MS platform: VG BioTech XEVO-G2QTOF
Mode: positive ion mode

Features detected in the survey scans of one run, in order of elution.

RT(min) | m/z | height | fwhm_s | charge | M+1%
10.66 | 102.128 | 1.9e2 | 3 | - | -
10.66 | 284.265 | 1.4e2 | 3 | - | -
10.67 | 223.984 | 2.8e2 | 2 | - | -
10.67 | 279.094 | 2.2e2 | 3 | - | -
10.67 | 281.245 | 1.6e2 | 2 | - | -
10.67 | 160.982 | 1.6e2 | 6 | - | -
10.67 | 158.961 | 1.7e2 | 2 | - | -
10.68 | 147.933 | 2.7e2 | 2 | - | -
10.68 | 171.149 | 2.8e2 | 2 | - | -
10.68 | 147.929 | 1.8e2 | 5 | - | -
10.69 | 112.519 | 3.9e2 | 2 | - | -
10.70 | 130.161 | 1.3e2 | 1 | - | -
10.70 | 284.912 | 4.0e2 | 2 | - | -
10.70 | 156.991 | 2.1e2 | 9 | - | -
10.70 | 265.253 | 2.6e2 | 1 | - | -
10.70 | 85.076 | 2.4e2 | 3 | - | -
10.71 | 285.910 | 1.8e2 | 4 | - | -
10.72 | 284.916 | 3.8e2 | 2 | - | -
10.72 | 141.983 | 3.7e2 | 7 | - | -
10.72 | 256.920 | 1.8e2 | 4 | - | -
10.72 | 195.991 | 1.2e2 | 3 | - | -
10.72 | 140.996 | 2.6e2 | 5 | - | -
10.72 | 178.991 | 1.7e2 | 3 | - | -
10.72 | 182.964 | 1.7e2 | 5 | - | -
10.72 | 142.992 | 1.5e2 | 4 | - | -
10.72 | 101.070 | 2.3e2 | 3 | - | -
10.72 | 99.512 | 1.5e2 | 3 | - | -
10.73 | 286.908 | 1.9e2 | 6 | - | -
10.75 | 91.505 | 4.0e2 | 3 | - | -
10.75 | 131.533 | 3.9e2 | 6 | - | -
10.75 | 110.019 | 2.6e2 | 3 | - | -
10.75 | 190.959 | 2.6e2 | 4 | - | -
10.75 | 102.129 | 2.1e2 | 5 | - | -
10.75 | 92.003 | 1.7e2 | 3 | - | -
10.76 | 286.900 | 1.3e2 | 3 | - | -
10.76 | 354.406 | 2.2e2 | 4 | - | -
10.76 | 188.960 | 2.0e2 | 3 | - | -
10.76 | 114.016 | 1.8e2 | 1 | - | -
10.76 | 110.024 | 1.4e2 | 4 | - | -
10.77 | 148.059 | 1.8e2 | 1 | - | -
10.77 | 185.988 | 1.6e2 | 1 | - | -
10.77 | 156.992 | 1.6e2 | 2 | - | -
10.77 | 130.158 | 1.3e2 | 3 | - | -
10.79 | 171.149 | 2.2e2 | 2 | - | -
10.79 | 111.524 | 2.4e2 | 2 | - | -
10.79 | 139.994 | 1.5e2 | 1 | - | -
10.79 | 487.303 | 1.2e2 | 4 | - | -
10.80 | 284.263 | 1.8e2 | 2 | - | -
10.80 | 85.074 | 1.8e2 | 1 | - | -
10.80 | 268.275 | 1.6e2 | 1 | - | -
10.80 | 140.998 | 1.4e2 | 2 | - | -
10.81 | 147.931 | 2.6e2 | 2 | - | -
10.81 | 149.021 | 2.5e2 | 3 | - | -
10.81 | 368.426 | 1.5e2 | 2 | - | -
10.81 | 130.051 | 1.2e2 | 3 | - | -
10.82 | 247.241 | 1.7e2 | 2 | - | -
10.82 | 407.339 | 1.4e2 | 2 | - | -
10.82 | 281.247 | 3.6e2 | 2 | - | -
10.82 | 445.292 | 1.6e2 | 5 | - | -
10.83 | 279.234 | 2.1e2 | 2 | - | -
10.83 | 228.229 | 1.8e2 | 5 | - | -
10.83 | 125.094 | 1.5e2 | 2 | - | -
10.83 | 747.565 | 1.3e2 | 3 | - | -
10.84 | 319.286 | 1.9e2 | 2 | - | -
10.84 | 452.397 | 1.8e2 | 2 | - | -
10.84 | 336.322 | 1.6e2 | 4 | - | -
10.84 | 614.486 | 1.5e2 | 2 | - | -
10.84 | 702.542 | 1.5e2 | 3 | - | -
10.85 | 466.415 | 1.7e2 | 2 | - | -
10.85 | 227.206 | 1.7e2 | 2 | - | -
10.85 | 658.533 | 2.1e2 | 2 | - | -
10.85 | 679.440 | 1.9e2 | 2 | - | -
10.85 | 123.114 | 1.2e2 | 2 | - | -
10.86 | 364.339 | 1.2e2 | 1 | - | -
10.86 | 223.987 | 3.8e2 | 8 | - | -
10.86 | 153.137 | 2.7e2 | 7 | - | -
10.86 | 163.038 | 2.7e2 | 5 | - | -
10.86 | 635.423 | 2.6e2 | 2 | - | -
10.86 | 173.132 | 2.3e2 | 2 | - | -
10.86 | 553.423 | 1.2e2 | 3 | - | -
10.87 | 658.519 | 3.1e2 | 4 | - | -
10.87 | 223.991 | 2.9e2 | 7 | - | -
10.87 | 282.275 | 2.4e2 | 2 | - | -
10.87 | 111.520 | 1.8e2 | 2 | - | -
10.87 | 407.336 | 1.7e2 | 2 | - | -
10.87 | 237.222 | 1.7e2 | 14 | - | -
10.87 | 280.264 | 1.6e2 | 6 | - | -
10.87 | 554.435 | 1.4e2 | 2 | - | -
10.87 | 424.378 | 1.4e2 | 4 | - | -
10.87 | 284.335 | 1.3e2 | 3 | - | -
10.87 | 136.062 | 1.2e2 | 6 | - | -
10.87 | 279.154 | 1.2e2 | 3 | - | -
10.87 | 466.394 | 1.9e2 | 2 | - | -
10.87 | 422.376 | 1.9e2 | 3 | - | -
10.88 | 354.408 | 3.1e2 | 7 | - | -
10.88 | 465.377 | 2.8e2 | 5 | - | -
10.88 | 109.100 | 2.0e2 | 5 | - | -
10.88 | 251.051 | 1.6e2 | 6 | - | -
10.88 | 680.454 | 1.4e2 | 5 | - | -
10.88 | 590.414 | 1.2e2 | 4 | - | -
10.88 | 522.598 | 1.2e2 | 3 | - | -
10.89 | 279.229 | 3.4e2 | 7 | - | -
10.89 | 570.609 | 2.9e2 | 6 | - | -
10.89 | 767.501 | 2.1e2 | 6 | - | -
10.89 | 263.236 | 2.0e2 | 8 | - | -
10.89 | 213.219 | 2.0e2 | 9 | - | -
10.89 | 373.262 | 1.8e2 | 5 | - | -
10.89 | 198.184 | 1.5e2 | 11 | - | -
10.89 | 641.486 | 1.5e2 | 7 | - | -
10.89 | 811.508 | 1.5e2 | 7 | - | -
10.89 | 584.605 | 1.5e2 | 7 | - | -
10.89 | 790.603 | 1.3e2 | 8 | - | -
10.90 | 547.349 | 2.8e2 | 4 | 1 | 43
10.90 | 299.258 | 2.7e2 | 6 | - | -
10.90 | 466.406 | 2.5e2 | 5 | - | -
10.90 | 109.102 | 2.2e2 | 13 | - | -
10.90 | 123.116 | 1.9e2 | 8 | - | -
10.90 | 597.454 | 1.7e2 | 8 | - | -
10.90 | 723.463 | 1.7e2 | 4 | - | -
10.90 | 269.251 | 1.7e2 | 4 | - | -
10.93 | 227.201 | 3.0e2 | 6 | - | -
10.93 | 553.432 | 2.6e2 | 7 | - | -
10.93 | 509.409 | 2.5e2 | 7 | - | -
10.93 | 241.217 | 2.2e2 | 8 | - | -
10.93 | 279.160 | 2.0e2 | 4 | - | -
10.93 | 251.185 | 1.6e2 | 6 | - | -
10.93 | 659.514 | 1.4e2 | 7 | - | -
10.93 | 335.203 | 1.4e2 | 5 | - | -
10.93 | 680.434 | 1.3e2 | 10 | - | -
10.94 | 438.368 | 2.4e2 | 5 | - | -
10.94 | 503.324 | 2.2e2 | 6 | - | -
10.94 | 235.205 | 2.0e2 | 6 | - | -
10.94 | 235.133 | 1.9e2 | 4 | - | -
10.94 | 411.217 | 1.6e2 | 7 | - | -
10.94 | 391.298 | 1.4e2 | 5 | - | -
10.94 | 419.317 | 1.3e2 | 8 | - | -
10.95 | 265.254 | 4.2e2 | 8 | - | -
10.95 | 591.373 | 2.7e2 | 9 | - | -
10.95 | 702.540 | 2.6e2 | 9 | 1 | 38
10.95 | 439.380 | 2.4e2 | 4 | - | -
10.95 | 269.247 | 2.1e2 | 4 | - | -
10.95 | 293.211 | 2.0e2 | 5 | - | -
10.95 | 97.103 | 1.7e2 | 9 | - | -
10.95 | 483.417 | 1.6e2 | 5 | - | -
10.95 | 111.118 | 1.5e2 | 9 | - | -
10.96 | 282.248 | 3.6e2 | 7 | - | -
10.96 | 598.640 | 3.4e2 | 4 | - | -
10.96 | 679.436 | 3.4e2 | 6 | - | -
10.96 | 373.252 | 2.6e2 | 8 | - | -
10.96 | 527.439 | 1.8e2 | 12 | - | -
10.96 | 173.132 | 1.4e2 | 3 | - | -
10.96 | 311.226 | 1.3e2 | 6 | - | -
10.97 | 255.235 | 3.2e2 | 5 | - | -
10.97 | 110.020 | 2.3e2 | 9 | - | -
10.97 | 449.104 | 1.8e2 | 7 | - | -
10.97 | 509.391 | 1.4e2 | 5 | - | -
10.97 | 460.320 | 1.4e2 | 8 | - | -
10.97 | 182.984 | 1.2e2 | 8 | - | -
10.98 | 483.408 | 3.4e2 | 7 | - | -
10.98 | 355.065 | 3.1e2 | 3 | - | -
10.98 | 179.067 | 2.9e2 | 8 | - | -
10.98 | 811.524 | 1.8e2 | 8 | - | -
10.98 | 135.115 | 1.5e2 | 8 | - | -
10.98 | 378.361 | 1.4e2 | 5 | - | -
10.98 | 121.065 | 1.2e2 | 15 | - | -
10.99 | 333.298 | 4.2e2 | 11 | - | -
10.99 | 528.238 | 3.2e2 | 6 | - | -
10.99 | 549.171 | 3.0e2 | 4 | - | -
10.99 | 279.093 | 2.7e2 | 4 | - | -
10.99 | 195.123 | 2.6e2 | 6 | - | -
10.99 | 746.566 | 2.5e2 | 14 | - | -
10.99 | 571.470 | 1.4e2 | 8 | - | -
10.99 | 329.252 | 1.4e2 | 4 | - | -
10.99 | 240.160 | 1.3e2 | 4 | - | -
10.99 | 596.292 | 1.2e2 | 6 | - | -
11.00 | 371.255 | 3.3e2 | 12 | - | -
11.00 | 151.097 | 3.2e2 | 11 | - | -
11.00 | 394.354 | 3.1e2 | 8 | - | -
11.00 | 373.259 | 2.1e2 | 8 | - | -
11.00 | 627.673 | 2.0e2 | 9 | - | -
11.00 | 199.184 | 1.9e2 | 6 | - | -
11.00 | 289.137 | 1.8e2 | 4 | - | -
11.00 | 528.255 | 1.7e2 | 6 | - | -
11.00 | 711.364 | 1.7e2 | 6 | - | -
11.00 | 309.228 | 1.6e2 | 9 | - | -
11.00 | 95.084 | 1.3e2 | 13 | - | -
11.01 | 153.141 | 2.3e2 | 4 | - | -
11.01 | 280.238 | 1.7e2 | 7 | - | -
11.01 | 178.947 | 1.7e2 | 10 | - | -
11.01 | 137.132 | 1.6e2 | 5 | - | -
11.01 | 350.320 | 1.2e2 | 8 | - | -
11.03 | 207.157 | 4.1e2 | 6 | - | -
11.03 | 268.083 | 3.6e2 | 15 | - | -
11.03 | 658.518 | 2.3e2 | 8 | - | -
11.03 | 279.155 | 1.9e2 | 6 | - | -
11.03 | 127.110 | 1.7e2 | 6 | - | -
11.06 | 251.187 | 3.2e2 | 17 | - | -
11.06 | 185.118 | 1.7e2 | 8 | - | -
11.06 | 224.163 | 1.5e2 | 6 | - | -
11.06 | 635.400 | 1.3e2 | 8 | - | -
11.06 | 665.432 | 1.3e2 | 8 | - | -
11.07 | 391.283 | 3.9e2 | 20 | - | -
11.07 | 438.385 | 3.4e2 | 6 | - | -
11.07 | 315.256 | 3.1e2 | 6 | - | -
11.07 | 187.125 | 2.8e2 | 18 | - | -
11.07 | 590.382 | 2.4e2 | 7 | - | -
11.07 | 573.360 | 1.8e2 | 4 | - | -
11.07 | 284.325 | 1.6e2 | 9 | - | -
11.07 | 309.234 | 1.4e2 | 13 | - | -
11.07 | 504.349 | 1.2e2 | 9 | - | -
11.09 | 207.164 | 3.6e2 | 6 | - | -
11.09 | 136.022 | 2.6e2 | 20 | - | -
11.09 | 565.143 | 1.4e2 | 14 | - | -
11.09 | 335.232 | 1.3e2 | 10 | - | -
11.10 | 245.114 | 2.8e2 | 13 | - | -
11.10 | 284.330 | 2.2e2 | 10 | - | -
11.10 | 237.151 | 2.0e2 | 6 | - | -
11.10 | 731.131 | 1.6e2 | 4 | - | -
11.11 | 254.156 | 3.8e2 | 8 | - | -
11.11 | 170.096 | 3.4e2 | 17 | - | -
11.11 | 242.285 | 2.4e2 | 8 | - | -
11.11 | 311.221 | 1.8e2 | 9 | - | -
11.11 | 158.154 | 1.7e2 | 10 | - | -
11.11 | 88.075 | 1.6e2 | 7 | - | -
11.11 | 591.388 | 1.5e2 | 7 | - | -
11.11 | 439.379 | 1.4e2 | 5 | - | -
11.12 | 611.323 | 3.1e2 | 5 | - | -
11.12 | 634.441 | 1.7e2 | 5 | 1 | 57
11.12 | 679.449 | 1.7e2 | 4 | - | -
11.13 | 526.441 | 1.7e2 | 4 | - | -
11.14 | 236.147 | 3.8e2 | 6 | - | -
11.14 | 702.534 | 1.8e2 | 10 | - | -
11.14 | 100.076 | 1.7e2 | 23 | - | -
11.14 | 235.133 | 1.6e2 | 7 | - | -
11.14 | 355.413 | 1.6e2 | 15 | - | -
11.14 | 367.192 | 1.4e2 | 4 | - | -
11.15 | 293.214 | 2.3e2 | 14 | - | -
11.15 | 170.099 | 1.8e2 | 7 | - | -
11.15 | 142.123 | 1.6e2 | 11 | - | -
11.15 | 604.405 | 1.3e2 | 6 | - | -
11.15 | 927.252 | 1.2e2 | 4 | - | -
11.15 | 189.967 | 1.2e2 | 7 | - | -
11.16 | 254.152 | 3.5e2 | 5 | - | -
11.16 | 415.290 | 1.7e2 | 4 | - | -
11.16 | 133.089 | 1.7e2 | 7 | - | -
11.16 | 343.232 | 1.6e2 | 19 | - | -
11.16 | 112.084 | 1.5e2 | 6 | - | -
11.16 | 349.176 | 1.5e2 | 10 | - | -
11.16 | 625.338 | 1.2e2 | 7 | - | -
11.17 | 459.309 | 1.7e2 | 6 | - | -
11.17 | 130.121 | 1.6e2 | 8 | - | -
11.17 | 679.441 | 1.6e2 | 8 | - | -
11.19 | 482.413 | 2.0e2 | 6 | - | -
11.19 | 672.530 | 2.0e2 | 6 | - | -
11.19 | 297.239 | 1.8e2 | 8 | - | -
11.19 | 781.496 | 1.7e2 | 12 | - | -
11.19 | 392.290 | 1.6e2 | 8 | - | -
11.19 | 489.320 | 1.2e2 | 6 | - | -
11.20 | 240.160 | 4.0e2 | 16 | - | -
11.20 | 279.093 | 3.1e2 | 7 | - | -
11.20 | 649.421 | 2.2e2 | 4 | - | -
11.20 | 628.500 | 1.9e2 | 8 | - | -
11.20 | 347.185 | 1.9e2 | 5 | - | -
11.20 | 568.467 | 1.4e2 | 2 | - | -
11.20 | 291.197 | 1.3e2 | 7 | - | -
11.21 | 279.226 | 2.0e2 | 11 | - | -
11.21 | 111.022 | 1.9e2 | 5 | - | -
11.21 | 170.091 | 1.6e2 | 3 | - | -
11.21 | 359.232 | 1.3e2 | 3 | - | -
11.21 | 335.194 | 1.3e2 | 7 | - | -
11.22 | 517.348 | 2.3e2 | 8 | - | -
11.22 | 309.205 | 2.2e2 | 6 | - | -
11.22 | 672.518 | 1.8e2 | 12 | - | -
11.23 | 540.449 | 3.1e2 | 3 | - | -
11.23 | 781.517 | 2.3e2 | 4 | - | -
11.23 | 242.284 | 2.3e2 | 3 | - | -
11.23 | 128.110 | 1.7e2 | 7 | - | -
11.23 | 793.244 | 1.7e2 | 5 | - | -
11.23 | 347.317 | 1.6e2 | 4 | - | -
11.24 | 473.329 | 3.9e2 | 4 | - | -
11.24 | 279.233 | 2.4e2 | 8 | - | -
11.24 | 547.356 | 1.9e2 | 3 | - | -
11.24 | 584.476 | 1.8e2 | 3 | - | -
11.24 | 658.519 | 1.6e2 | 7 | - | -
11.24 | 228.198 | 1.6e2 | 3 | - | -
11.24 | 112.015 | 1.4e2 | 7 | - | -
11.25 | 270.276 | 4.1e2 | 3 | - | -
11.25 | 343.225 | 1.6e2 | 8 | - | -
11.25 | 199.181 | 1.3e2 | 4 | - | -
11.26 | 561.372 | 2.5e2 | 6 | - | -
11.26 | 649.435 | 2.3e2 | 4 | - | -
11.26 | 429.299 | 2.1e2 | 3 | 1 | 37
11.26 | 279.097 | 1.4e2 | 4 | - | -
11.26 | 544.220 | 1.3e2 | 8 | - | -
11.26 | 284.327 | 3.1e2 | 4 | - | -
11.26 | 452.391 | 2.6e2 | 5 | - | -
11.26 | 473.319 | 2.4e2 | 4 | - | -
11.26 | 295.214 | 2.1e2 | 6 | - | -
11.27 | 295.223 | 2.1e2 | 9 | - | -
11.27 | 284.340 | 1.3e2 | 5 | - | -
11.28 | 103.956 | 2.4e2 | 5 | - | -
11.28 | 111.093 | 2.0e2 | 14 | - | -
11.28 | 626.657 | 1.9e2 | 7 | - | -
11.28 | 102.092 | 1.3e2 | 36 | - | -
11.28 | 496.431 | 1.2e2 | 7 | - | -
11.29 | 158.152 | 1.6e2 | 14 | - | -
11.29 | 115.090 | 1.2e2 | 11 | - | -
11.30 | 422.289 | 3.8e2 | 4 | - | -
11.30 | 202.178 | 2.4e2 | 12 | - | -
11.30 | 423.315 | 2.3e2 | 4 | - | -
11.30 | 589.410 | 1.4e2 | 8 | - | -
11.33 | 128.106 | 2.5e2 | 4 | - | -
11.33 | 189.960 | 2.0e2 | 16 | - | -
11.33 | 927.264 | 1.2e2 | 5 | - | -
11.34 | 224.164 | 2.9e2 | 5 | - | -
11.34 | 142.122 | 2.4e2 | 6 | - | -
11.34 | 459.309 | 1.5e2 | 6 | - | -
11.34 | 738.497 | 1.2e2 | 5 | - | -
11.35 | 365.168 | 2.5e2 | 8 | - | -
11.35 | 351.190 | 2.4e2 | 8 | - | -
11.35 | 353.210 | 2.2e2 | 5 | - | -
11.35 | 297.243 | 1.7e2 | 7 | - | -
11.35 | 431.188 | 1.2e2 | 3 | - | -
11.36 | 335.198 | 3.5e2 | 14 | - | -
11.36 | 347.180 | 2.5e2 | 8 | - | -
11.36 | 793.232 | 2.4e2 | 4 | - | -
11.36 | 191.958 | 2.1e2 | 3 | - | -
11.36 | 767.502 | 1.6e2 | 5 | - | -
11.36 | 399.198 | 1.6e2 | 7 | - | -
11.37 | 349.178 | 3.0e2 | 4 | - | -
11.37 | 525.227 | 2.7e2 | 4 | - | -
11.37 | 128.108 | 2.7e2 | 4 | - | -
11.37 | 281.248 | 2.6e2 | 3 | - | -
11.37 | 150.934 | 1.2e2 | 3 | - | -
11.38 | 234.963 | 3.5e2 | 8 | - | -
11.38 | 289.134 | 3.1e2 | 4 | - | -
11.38 | 367.196 | 2.1e2 | 4 | - | -
11.38 | 242.292 | 2.1e2 | 8 | - | -
11.38 | 321.138 | 2.1e2 | 8 | - | -
11.38 | 86.080 | 1.6e2 | 2 | - | -
11.39 | 235.181 | 4.0e2 | 9 | - | -
11.39 | 363.155 | 1.9e2 | 10 | - | -
11.40 | 279.097 | 3.0e2 | 7 | - | -
11.40 | 187.127 | 2.0e2 | 4 | - | -
11.40 | 413.162 | 1.7e2 | 6 | - | -
11.41 | 202.180 | 2.7e2 | 8 | - | -
11.41 | 391.291 | 1.9e2 | 6 | - | -
11.41 | 399.175 | 1.3e2 | 7 | - | -
11.41 | 429.246 | 2.0e2 | 2 | - | -
11.41 | 385.187 | 1.5e2 | 4 | - | -
11.42 | 591.394 | 1.6e2 | 6 | - | -
11.43 | 224.165 | 2.6e2 | 7 | - | -
11.43 | 275.127 | 2.1e2 | 11 | - | -
11.43 | 234.958 | 2.0e2 | 5 | - | -
11.43 | 531.410 | 1.8e2 | 4 | - | -
11.43 | 569.369 | 1.7e2 | 5 | - | -
11.43 | 195.125 | 1.2e2 | 5 | - | -
11.44 | 351.195 | 3.9e2 | 9 | - | -
11.44 | 353.218 | 2.0e2 | 4 | - | -
11.44 | 170.094 | 1.9e2 | 5 | - | -
11.44 | 111.020 | 1.6e2 | 5 | - | -
11.44 | 353.198 | 1.3e2 | 4 | - | -
11.47 | 284.333 | 2.8e2 | 13 | - | -
11.47 | 347.188 | 1.8e2 | 5 | - | -
11.47 | 112.085 | 1.6e2 | 11 | - | -
11.48 | 254.158 | 3.2e2 | 15 | - | -
11.48 | 240.160 | 3.0e2 | 4 | - | -
11.48 | 349.173 | 2.7e2 | 9 | - | -
11.48 | 343.232 | 1.5e2 | 4 | - | -
11.48 | 112.015 | 1.4e2 | 6 | - | -
11.48 | 350.178 | 1.4e2 | 4 | - | -
11.48 | 131.163 | 1.2e2 | 6 | - | -
11.49 | 279.101 | 1.4e2 | 5 | - | -
11.49 | 369.205 | 1.3e2 | 6 | - | -
11.49 | 679.447 | 1.3e2 | 6 | - | -
11.49 | 279.087 | 1.2e2 | 5 | - | -
11.50 | 242.286 | 2.8e2 | 21 | - | -
11.50 | 985.628 | 1.4e2 | 6 | - | -
11.51 | 130.157 | 3.7e2 | 6 | - | -
11.51 | 284.339 | 2.1e2 | 3 | - | -
11.51 | 985.660 | 1.6e2 | 9 | - | -
11.52 | 942.607 | 3.4e2 | 4 | - | -
11.52 | 284.326 | 2.4e2 | 3 | - | -
11.52 | 233.079 | 2.2e2 | 6 | - | -
11.52 | 79.023 | 2.2e2 | 8 | - | -
11.52 | 246.121 | 1.9e2 | 9 | - | -
11.53 | 136.022 | 2.6e2 | 8 | - | -
11.53 | 876.651 | 1.5e2 | 8 | - | -
11.53 | 103.954 | 1.3e2 | 14 | - | -
11.54 | 236.142 | 4.2e2 | 5 | - | -
11.54 | 788.609 | 3.1e2 | 5 | - | -
11.54 | 855.551 | 2.4e2 | 5 | - | -
11.54 | 199.178 | 1.3e2 | 2 | - | -
11.54 | 383.190 | 1.3e2 | 7 | - | -
11.56 | 941.628 | 3.5e2 | 7 | 1 | 83
11.56 | 985.641 | 2.5e2 | 8 | - | -
11.56 | 375.219 | 1.5e2 | 10 | - | -
11.57 | 182.185 | 1.9e2 | 7 | - | -
11.57 | 832.656 | 1.8e2 | 9 | - | -
11.57 | 490.291 | 1.7e2 | 9 | - | -
